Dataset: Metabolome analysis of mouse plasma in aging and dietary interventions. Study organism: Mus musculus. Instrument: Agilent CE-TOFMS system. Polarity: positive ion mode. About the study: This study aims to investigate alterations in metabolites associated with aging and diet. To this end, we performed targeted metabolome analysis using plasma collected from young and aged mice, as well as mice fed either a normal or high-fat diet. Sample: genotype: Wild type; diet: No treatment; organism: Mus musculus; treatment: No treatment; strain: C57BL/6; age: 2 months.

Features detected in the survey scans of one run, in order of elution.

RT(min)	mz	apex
11.93	66.319	6.9e3
11.95	197.229	2.6e3
11.96	97.171	8.0e3
11.96	83.149	2.7e3
11.97	69.056	8.0e3
11.97	97.212	2.7e3
11.98	55.037	1.0e4
11.98	297.239	2.8e3
12.00	67.200	3.1e3
12.04	116.996	5.2e3
12.06	68.016	4.1e3
12.07	311.260	4.3e3
12.07	135.027	2.9e3
12.09	107.072	3.8e3
12.10	66.230	9.7e3
12.10	93.049	3.2e3
12.12	66.024	9.0e3
12.12	425.219	6.7e3
12.13	64.017	3.4e3
12.15	267.228	2.6e3
12.16	153.031	6.6e3
12.16	182.038	2.8e3
12.16	297.245	2.8e3
12.17	65.996	9.2e3
12.17	66.267	8.2e3
12.18	425.213	7.2e3
12.19	66.314	7.0e3
12.20	64.979	2.7e3
12.21	66.860	3.6e3
12.24	66.441	5.8e3
12.24	107.069	3.7e3
12.25	66.681	4.5e3
12.26	116.986	5.2e3
12.27	135.028	3.0e3
12.28	425.220	6.6e3
12.28	87.082	2.7e3
12.29	66.903	3.5e3
12.30	93.053	3.2e3
12.33	413.323	3.7e3
12.33	67.304	2.6e3
12.34	66.846	3.8e3
12.36	97.207	3.7e3
12.37	66.484	5.5e3
12.40	135.023	2.9e3
12.43	162.995	4.6e3
12.43	67.219	3.3e3
12.44	116.996	5.5e3
12.44	165.014	2.6e3
12.45	93.050	3.6e3
12.45	67.285	2.7e3
12.46	87.082	2.6e3
12.46	97.203	2.6e3
12.48	67.252	2.8e3
12.50	66.230	8.6e3
12.50	116.108	5.8e3
12.50	118.120	2.6e3
12.51	151.095	4.3e3
12.53	107.073	3.7e3
12.54	425.213	6.6e3
12.55	65.995	9.3e3
12.55	153.031	5.6e3
12.55	151.089	4.3e3
12.55	377.329	3.3e3
12.56	91.040	4.9e3
12.56	129.033	4.3e3
12.56	152.130	3.6e3
12.56	147.041	2.9e3
12.57	68.019	4.2e3
12.58	55.037	1.0e4
12.60	66.230	8.8e3
12.61	153.035	6.1e3
12.61	146.119	3.6e3
12.61	67.257	2.8e3
12.65	66.029	8.8e3
12.66	165.013	2.6e3
12.67	87.081	2.7e3
12.69	66.324	7.0e3
12.69	93.050	3.2e3
12.73	153.031	6.9e3
12.73	162.991	5.3e3
12.74	116.996	6.4e3
12.74	135.024	3.2e3
12.74	84.962	3.2e3
12.74	164.984	2.7e3
12.76	66.827	3.9e3
12.77	66.432	5.8e3
12.77	67.200	3.2e3
12.79	151.095	4.4e3
12.83	117.010	2.6e3
12.83	87.077	2.6e3
12.84	297.245	2.6e3
12.84	135.027	2.5e3
12.85	118.062	2.8e3
12.86	66.314	7.0e3
12.86	67.171	3.9e3
12.86	66.785	3.9e3
12.87	425.220	6.5e3
12.88	67.266	2.8e3
12.90	116.996	4.6e3
12.90	66.917	3.4e3
12.92	162.995	3.4e3
12.93	66.926	3.5e3
12.93	87.079	3.1e3
12.94	139.051	4.1e3
12.94	64.019	3.0e3
12.95	66.841	3.6e3
12.95	66.870	3.5e3
12.95	98.022	2.7e3
12.97	67.276	2.8e3
12.98	66.230	8.1e3
13.00	153.035	6.3e3
13.03	65.921	1.0e4
13.04	83.149	2.7e3
13.05	68.018	3.9e3
13.06	107.069	4.4e3
13.09	66.747	4.0e3
13.10	66.653	4.4e3
13.13	64.018	3.2e3
13.14	84.962	2.7e3
13.17	66.305	7.0e3
13.18	65.991	9.2e3
13.19	182.033	3.0e3
13.20	425.212	6.4e3
13.20	67.021	3.4e3
13.24	68.998	5.5e3
13.25	135.027	3.3e3
13.26	134.997	9.2e3
13.26	116.991	8.5e3
13.26	153.007	7.7e3
13.26	165.063	5.9e3
13.26	84.962	3.8e3
13.26	87.084	2.8e3
13.26	68.072	2.7e3
13.27	66.230	8.4e3
13.27	135.023	3.2e3
13.34	97.212	2.7e3
13.35	66.253	8.2e3
13.35	66.418	5.8e3
13.36	66.931	3.4e3
13.37	425.219	6.7e3
13.37	116.996	4.8e3
13.37	68.021	4.3e3
13.37	135.027	2.6e3
13.37	84.959	2.6e3
13.39	421.354	2.7e3
13.42	138.582	3.2e3
13.42	84.962	2.5e3
13.43	66.343	6.5e3
13.43	66.371	6.5e3
13.44	182.038	2.8e3
13.46	66.530	5.2e3
13.47	66.024	9.0e3
13.47	66.282	7.3e3
13.50	66.196	1.0e4
13.54	66.808	3.8e3
13.54	107.073	3.5e3
13.54	66.992	3.3e3
13.54	64.016	3.0e3
13.55	297.239	2.8e3
13.55	64.019	2.7e3
13.57	122.059	3.6e3
13.58	66.521	5.5e3
13.58	316.287	3.6e3
13.59	66.230	8.4e3
13.59	66.343	6.7e3
13.63	66.029	8.8e3
13.63	147.041	2.6e3
13.63	385.291	2.6e3
13.64	67.304	2.7e3
13.65	66.418	5.9e3
13.65	107.069	3.9e3
13.65	93.053	3.1e3
13.66	297.239	2.7e3
13.67	457.353	3.1e3
13.67	165.004	2.8e3
13.67	117.010	2.7e3
13.69	65.986	9.1e3
13.69	116.986	4.6e3
13.69	66.672	4.2e3
13.70	309.171	3.7e3
13.72	144.140	7.3e3
13.73	66.230	8.4e3
13.73	425.220	6.7e3
13.73	83.149	2.9e3
13.75	165.014	2.6e3
13.76	66.757	4.2e3
13.76	66.983	3.3e3
13.76	84.963	2.9e3
13.77	66.964	3.3e3
13.79	107.073	3.8e3
13.80	130.158	4.3e3
13.82	97.172	3.9e3
13.84	67.285	2.7e3
13.85	309.170	7.6e3
13.86	425.213	6.6e3
13.88	133.075	1.0e4
13.88	66.936	3.6e3
13.89	135.027	3.0e3
13.90	69.000	5.2e3
13.90	93.049	3.3e3
